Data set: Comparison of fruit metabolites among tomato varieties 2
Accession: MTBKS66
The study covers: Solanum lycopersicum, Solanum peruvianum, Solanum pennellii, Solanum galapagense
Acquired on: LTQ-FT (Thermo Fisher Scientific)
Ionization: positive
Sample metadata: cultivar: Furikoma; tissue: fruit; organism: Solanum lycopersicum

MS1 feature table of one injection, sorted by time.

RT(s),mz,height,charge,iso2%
10,810.430,6.9e5,1,-
10,610.292,3.7e5,-,-
10,235.182,1.9e5,-,-
10,311.998,1.2e5,-,-
10,609.300,6.3e4,-,-
12,310.000,3.1e5,-,-
15,811.422,4.2e5,-,-
15,610.287,4.2e5,1,-
15,235.181,2.5e5,1,-
15,811.925,1.6e5,-,-
15,311.996,1.5e5,-,-
15,818.419,7.1e4,1,-
15,810.396,6.6e4,-,-
15,265.954,6.6e4,-,-
15,267.952,6.1e4,-,-
17,308.002,5.6e5,1,87
28,609.287,6.3e5,-,-
28,810.929,3.5e5,-,-
28,235.182,1.5e5,-,-
28,311.997,8.4e4,-,-
33,308.001,3.5e5,-,-
33,309.998,3.1e5,-,-
40,235.181,1.7e5,-,-
45,609.286,6.4e5,1,-
45,308.002,2.9e5,1,99
45,235.182,1.5e5,-,-
45,311.997,8.8e4,-,-
57,609.287,1.0e6,-,-
57,810.424,7.0e5,-,-
57,308.003,4.0e5,-,-
57,310.000,4.0e5,1,33
60,235.181,1.9e5,-,-
70,610.290,2.3e5,-,-
75,235.181,1.7e5,-,-
78,810.427,4.2e5,2,-
78,610.291,2.3e5,-,-
78,311.997,8.7e4,-,-
93,609.288,6.1e5,-,-
93,810.927,3.5e5,-,-
93,310.000,2.6e5,-,-
93,308.003,2.5e5,-,-
93,235.182,1.3e5,-,-
98,308.001,3.6e5,-,-
110,310.000,2.5e5,-,-
110,610.291,2.3e5,-,-
118,235.181,1.9e5,1,-
131,235.181,1.4e5,-,-
149,609.282,1.1e6,1,1
149,810.419,7.9e5,2,-
149,235.181,2.7e5,1,-
149,311.996,1.4e5,1,-
151,308.001,4.9e5,1,94
153,235.181,2.3e5,1,-
172,609.287,6.7e5,1,-
172,308.003,2.6e5,-,-
172,310.000,2.6e5,-,-
172,235.182,1.5e5,-,-
172,311.997,8.7e4,-,-
182,235.181,2.1e5,-,-
195,609.288,8.2e5,1,-
195,810.430,5.4e5,1,-
195,308.003,3.2e5,-,-
195,310.000,3.2e5,-,-
200,235.181,2.1e5,1,-
207,810.428,3.9e5,2,-
211,609.287,6.0e5,-,-
211,308.003,2.4e5,1,102
211,311.997,8.4e4,-,-
214,308.001,3.9e5,1,94
223,310.000,2.4e5,-,-
225,235.181,2.1e5,-,-
232,308.002,3.0e5,-,-
238,235.181,1.9e5,1,-
240,610.291,2.0e5,-,-
249,609.287,7.1e5,1,-
249,310.000,2.7e5,-,-
249,311.996,8.9e4,-,-
258,308.001,3.2e5,-,-
263,310.000,2.4e5,1,-
268,235.181,2.0e5,-,-
278,310.000,2.8e5,1,31
278,610.291,2.6e5,-,-
279,308.001,4.4e5,-,-
279,235.181,2.2e5,1,-
279,810.900,6.6e4,-,-
299,235.181,1.6e5,1,-
300,810.420,8.6e5,-,-
300,308.001,4.5e5,1,12
302,235.181,2.2e5,1,-
313,609.288,7.1e5,1,-
313,810.429,4.4e5,2,-
313,310.000,2.8e5,-,-
313,308.003,2.8e5,-,-
313,311.997,8.9e4,1,-
314,235.181,2.7e5,-,-
314,810.397,7.0e4,-,-
314,810.384,6.6e4,-,-
322,610.291,2.5e5,-,-
327,310.000,2.7e5,-,-
327,308.003,2.6e5,-,-
327,811.432,1.8e5,-,-
327,235.182,1.4e5,-,-
327,311.997,8.3e4,-,-
334,609.288,6.5e5,-,-
334,235.182,1.5e5,-,-
336,811.926,1.1e5,-,-
343,235.181,2.1e5,1,-
350,310.000,2.2e5,1,2
354,609.291,7.7e5,1,-
354,308.004,2.3e5,-,-
357,235.181,1.8e5,-,-
359,311.996,8.1e4,-,-
364,309.995,6.3e4,-,-
368,609.295,1.1e6,-,-
368,235.183,5.7e5,1,-
368,378.041,4.4e5,-,-
368,376.044,3.9e5,-,-
372,649.219,7.2e5,1,-
372,378.035,1.1e5,-,-
374,325.112,7.7e6,1,1
374,487.166,2.4e5,1,-
374,505.177,1.1e5,-,-
374,148.061,8.1e4,-,-
375,667.231,8.8e4,1,-
379,204.087,1.2e5,-,-
379,222.097,9.4e4,-,-
382,810.416,1.1e5,2,-
387,381.079,2.0e5,1,-
389,269.087,1.1e5,-,-
389,276.119,6.8e4,-,-
390,458.186,6.0e5,1,-
390,685.238,2.3e5,1,-
390,157.097,1.6e5,-,-
390,343.123,1.5e5,1,-
390,1027.354,1.4e5,1,-
390,800.302,1.3e5,-,-
394,204.087,6.1e4,-,-
394,1185.396,6.0e4,-,-
396,723.195,1.4e5,1,-
396,360.150,9.6e4,-,-
396,522.148,6.3e4,-,-
397,222.097,1.8e5,-,-
397,666.174,8.3e4,-,-
401,335.064,4.4e5,1,-
401,677.179,3.3e5,1,-
401,593.192,2.8e5,1,-
402,235.180,1.9e5,1,-
408,235.180,1.8e5,1,-
409,571.234,8.4e4,-,-
413,376.039,2.6e5,-,-
414,256.081,4.1e5,-,-
414,245.096,2.8e5,-,-
414,244.094,2.5e5,1,-
414,566.182,1.2e5,-,-
414,277.103,1.1e5,-,-
414,258.108,7.3e4,-,-
416,308.091,3.0e6,1,4
416,244.093,1.9e6,1,-
416,348.070,1.3e6,1,-
416,630.181,1.9e5,-,-
416,664.116,1.0e5,-,-
417,308.090,2.8e6,1,5
417,268.104,9.7e5,1,-
417,159.113,2.6e5,-,-
417,366.285,6.9e4,-,-
420,235.180,1.8e5,-,-
433,235.180,1.9e5,-,-
435,811.414,6.2e4,-,-
437,380.032,9.7e4,-,-
445,230.990,6.7e4,-,-
446,235.181,1.7e5,-,-
446,150.058,6.4e4,-,-
453,245.077,6.8e4,-,-
455,286.103,6.0e4,-,-
456,230.990,1.4e5,1,-
456,234.061,7.8e4,-,-
458,235.180,1.8e5,-,-
458,423.016,1.0e5,1,12
458,210.061,7.9e4,-,-
465,423.017,9.7e4,-,-
466,234.061,1.3e5,-,-
470,230.990,1.4e5,-,-
473,235.180,1.6e5,-,-
473,210.061,8.4e4,-,-
475,234.061,1.3e5,1,-
482,230.990,1.1e5,-,-
485,210.061,7.5e4,-,-
487,380.033,7.5e4,1,-
489,230.990,9.4e4,-,-
494,380.032,8.6e4,1,11
496,235.180,1.8e5,-,-
515,380.032,8.9e4,1,-
524,235.180,1.9e5,-,-
533,308.091,7.6e4,1,-
534,235.180,1.9e5,1,-
543,609.270,6.1e4,-,-
550,380.032,9.0e4,1,-
550,322.077,6.5e4,1,-
552,235.180,1.9e5,-,-
557,259.093,6.1e4,1,-
